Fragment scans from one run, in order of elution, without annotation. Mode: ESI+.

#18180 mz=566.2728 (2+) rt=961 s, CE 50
228.433|100;
228.401|92;
129.102|80;
430.864|29;
510.993|29

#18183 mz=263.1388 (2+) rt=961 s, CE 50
70.065|100;
228.417|50;
84.081|20;
86.097|18;
84.044|10;
134.399|7;
328.675|7;
249.136|7;
148.061|7;
105.136|7;
170.894|6;
463.455|6;
95.466|6;
104.794|6;
127.183|6

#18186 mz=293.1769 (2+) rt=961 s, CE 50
70.065|100;
228.412|66;
84.081|60;
70.061|19;
431.276|19;
501.577|18;
535.439|17;
204.412|17;
227.258|17;
372.317|16;
85.030|15

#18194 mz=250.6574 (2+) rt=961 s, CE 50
84.081|100;
110.071|25;
86.096|18;
129.102|12;
84.044|12;
228.427|11;
178.134|5;
56.049|4;
130.049|4;
102.055|4;
69.070|3;
85.084|3;
166.061|3;
234.123|3;
223.156|3;
76.565|2;
148.061|2;
269.600|2;
93.045|2;
82.052|2;
206.748|2

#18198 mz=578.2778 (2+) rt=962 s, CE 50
228.416|100;
984.454|30;
786.582|23

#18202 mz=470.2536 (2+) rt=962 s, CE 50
228.430|100;
228.398|49;
163.131|8;
157.545|7

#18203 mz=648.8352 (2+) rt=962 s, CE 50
228.412|100;
228.460|27;
228.350|21;
922.422|17;
737.540|17;
484.659|16

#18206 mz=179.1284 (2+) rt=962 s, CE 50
84.081|100;
72.081|18;
130.086|12;
147.113|10;
129.102|5;
56.049|5;
55.054|3;
67.054|3

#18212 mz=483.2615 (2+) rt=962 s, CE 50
228.433|100;
228.401|98;
129.102|20;
481.254|17;
513.513|11;
218.821|10;
158.634|10

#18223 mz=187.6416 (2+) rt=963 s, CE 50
84.081|100;
72.081|17;
130.086|15;
147.112|12;
129.102|8;
56.050|4;
55.054|4;
228.412|3;
70.065|3;
67.054|3;
246.183|3

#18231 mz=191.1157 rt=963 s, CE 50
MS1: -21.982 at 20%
70.065|100;
110.071|45;
84.081|36;
85.291|20;
59.724|20;
55.174|20;
105.239|19;
83.419|19;
46.410|19;
80.533|19;
187.647|18

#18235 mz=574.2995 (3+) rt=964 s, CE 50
228.428|100;
1290.607|22

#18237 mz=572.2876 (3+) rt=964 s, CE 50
228.411|100;
557.288|73;
483.749|67;
1545.596|62;
171.076|59;
362.523|57;
180.983|55;
624.933|54;
166.877|52

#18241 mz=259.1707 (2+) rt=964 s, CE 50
84.081|100;
86.096|17;
84.044|16;
129.102|14;
228.417|9;
102.055|6;
130.050|5;
56.049|5;
69.070|3;
148.061|3;
85.084|3;
67.054|2

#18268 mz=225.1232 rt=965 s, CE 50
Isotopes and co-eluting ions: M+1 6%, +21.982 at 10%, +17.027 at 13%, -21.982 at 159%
84.044|100;
58.065|91;
86.097|62;
168.070|59;
225.125|51;
98.060|32;
161.050|27

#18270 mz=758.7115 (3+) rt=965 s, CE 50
228.417|100;
1948.756|6;
1197.464|6;
390.693|5

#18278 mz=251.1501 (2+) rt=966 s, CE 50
110.071|100;
84.081|97;
251.150|46;
86.096|35;
178.134|20;
129.103|15;
84.045|13;
228.420|13;
166.061|11;
223.156|9;
95.061|7;
82.053|7;
234.123|6;
85.084|5;
70.065|5;
102.055|5;
69.070|5;
81.044|4;
56.050|4;
67.261|4;
186.600|4;
123.453|4;
123.850|4;
139.806|3;
88.104|3;
97.471|3

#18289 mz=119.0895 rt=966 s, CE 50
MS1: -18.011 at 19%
53.788|100;
51.795|92;
44.560|89;
58.631|81;
41.868|81;
43.443|79;
66.069|75;
50.193|74

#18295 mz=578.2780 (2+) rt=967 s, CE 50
228.411|100;
578.279|53;
984.462|37;
665.208|28;
543.662|27;
192.668|25;
127.086|25;
283.945|22

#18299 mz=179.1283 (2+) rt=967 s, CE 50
84.081|100;
228.411|37;
72.081|14;
130.086|10;
147.113|7;
52.814|6;
67.054|6

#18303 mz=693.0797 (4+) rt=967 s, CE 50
228.425|100;
2406.216|34;
1445.595|34;
701.982|30;
289.256|26;
269.019|23

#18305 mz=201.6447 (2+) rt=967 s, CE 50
72.081|100;
84.081|42;
55.054|29;
70.065|25;
175.119|23;
228.418|18;
303.214|11;
60.056|8;
69.500|5;
116.070|5;
103.003|5;
73.084|5;
68.530|4;
304.213|4;
258.147|4;
267.448|4;
272.823|4;
267.137|3;
52.926|3;
136.827|3

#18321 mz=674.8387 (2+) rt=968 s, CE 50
228.419|100;
197.103|37;
674.840|37;
1301.265|24;
217.117|24;
335.909|23;
666.563|20;
206.083|19

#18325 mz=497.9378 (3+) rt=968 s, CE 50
228.401|100;
228.433|88;
228.447|84;
228.382|77;
196.657|59;
496.173|55;
524.022|52;
513.893|50

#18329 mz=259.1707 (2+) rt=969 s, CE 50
84.081|100;
228.401|25;
228.434|25;
84.044|20;
86.096|18;
129.102|17;
56.049|7;
130.050|7;
102.055|7;
69.070|4;
425.998|4;
101.173|4;
206.709|3;
451.211|3;
196.339|3;
204.253|3;
103.083|3;
148.060|3;
78.074|3;
68.953|3;
57.098|3

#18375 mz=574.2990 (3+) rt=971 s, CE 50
228.428|100;
1530.285|33

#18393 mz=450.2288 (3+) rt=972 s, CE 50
228.427|100;
170.486|96;
1015.521|88;
1308.085|87;
412.998|81;
547.000|80;
752.203|79

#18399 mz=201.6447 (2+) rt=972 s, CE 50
72.081|100;
84.081|44;
55.054|25;
175.119|23;
303.214|16;
70.065|13;
60.056|10;
228.426|9;
129.102|7;
158.093|4;
95.331|4;
116.071|4;
180.878|4;
90.847|4;
250.034|4;
53.150|4;
50.308|3;
388.275|3;
307.973|3;
224.957|3;
53.518|3;
141.240|3;
51.572|3

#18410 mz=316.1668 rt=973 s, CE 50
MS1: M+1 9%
70.065|100;
72.081|58;
112.087|32;
220.862|29;
173.097|27;
66.091|26

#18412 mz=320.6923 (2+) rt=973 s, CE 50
110.071|100;
84.080|96;
228.409|49;
129.102|31;
130.087|19;
373.994|19;
437.425|18;
174.810|16;
109.654|15

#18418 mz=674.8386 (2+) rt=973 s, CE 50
674.839|100;
228.405|36;
171.077|26;
228.436|23;
143.082|17;
197.103|17;
818.836|15;
232.581|12;
177.169|11;
628.623|10;
170.040|10

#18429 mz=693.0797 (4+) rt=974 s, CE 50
228.418|100;
2720.021|22;
213.627|15;
227.466|14

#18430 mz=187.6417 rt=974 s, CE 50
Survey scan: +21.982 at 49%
84.081|100;
70.065|56;
72.081|34;
142.050|30;
96.044|26

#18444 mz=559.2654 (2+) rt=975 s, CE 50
228.418|100;
129.102|18;
743.152|17;
799.034|15;
117.423|14;
263.249|13

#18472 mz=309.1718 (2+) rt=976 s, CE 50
84.081|100;
129.102|85;
228.420|36;
70.065|30;
432.220|24;
84.044|15;
102.055|12;
175.119|12;
390.294|11;
67.096|10;
326.906|10;
112.087|9;
203.790|9

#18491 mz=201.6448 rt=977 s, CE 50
72.081|100;
84.081|76;
70.065|67;
55.054|42

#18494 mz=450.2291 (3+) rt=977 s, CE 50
228.413|100;
400.706|6;
151.183|6

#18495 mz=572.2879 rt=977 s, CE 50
70.065|100;
84.081|94;
100.967|56;
274.897|52

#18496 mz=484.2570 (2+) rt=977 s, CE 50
228.417|100;
484.257|19;
262.497|17;
136.049|16;
171.228|16;
164.614|15;
283.657|15

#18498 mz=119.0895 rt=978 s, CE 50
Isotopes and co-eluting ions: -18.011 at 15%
73.084|100;
82.605|31

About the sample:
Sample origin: Escherichia coli
Mass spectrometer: Thermo Orbitrap Exploris 240
Strain: clinical isolate
Dose: 4x MIC
Material: culture supernatant
Time: 4 h
Dataset: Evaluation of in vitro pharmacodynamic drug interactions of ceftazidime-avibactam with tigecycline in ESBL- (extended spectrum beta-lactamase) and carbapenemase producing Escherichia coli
